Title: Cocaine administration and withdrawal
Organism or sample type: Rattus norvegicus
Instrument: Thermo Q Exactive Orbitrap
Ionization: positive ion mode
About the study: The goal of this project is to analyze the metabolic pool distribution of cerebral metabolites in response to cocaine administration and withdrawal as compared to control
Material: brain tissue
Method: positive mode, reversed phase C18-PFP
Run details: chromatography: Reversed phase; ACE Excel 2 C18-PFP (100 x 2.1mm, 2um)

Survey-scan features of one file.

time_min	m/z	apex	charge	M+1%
5.88	620.6	3.3e4	-	-
5.88	715.7	3.3e4	-	-
5.88	624.4	2.9e4	-	-
5.88	492.4	2.6e4	-	-
5.89	413.4	1.2e5	-	-
5.89	370.4	1.0e5	-	-
5.89	851.7	9.8e4	-	-
5.89	716.4	8.9e4	1	53
5.89	372.9	5.1e4	1	39
5.89	780.5	5.0e4	1	51
5.89	619.4	4.9e4	-	-
5.89	902.8	4.5e4	-	-
5.89	622.4	4.0e4	-	-
5.89	877.7	3.6e4	-	-
5.89	618.5	3.4e4	-	-
5.89	637.6	3.3e4	-	-
5.89	923.5	3.0e4	-	-
5.89	623.4	2.6e4	-	-
5.89	610.3	7.1e4	-	-
5.89	621.3	5.2e4	-	-
5.89	697.7	4.3e4	1	38
5.89	615.4	3.9e4	1	44
5.89	885.5	2.6e4	1	63
5.90	632.2	1.0e5	1	41
5.90	371.1	9.8e4	1	36
5.90	375.5	8.6e4	-	-
5.90	359.2	8.4e4	1	28
5.90	393.3	6.7e4	1	32
5.90	387.4	4.1e4	-	-
5.90	849.5	3.9e4	-	-
5.91	665.6	4.4e4	-	-
5.91	763.0	2.7e4	1	76
5.93	282.7	4.3e4	-	-
5.93	195.1	3.2e4	-	-
5.94	104.3	4.4e4	-	-
5.95	196.9	3.0e4	-	-
5.95	200.8	9.2e4	-	-
5.95	682.1	3.7e4	-	-
5.95	268.9	3.0e4	-	-
5.95	665.5	3.0e4	-	-
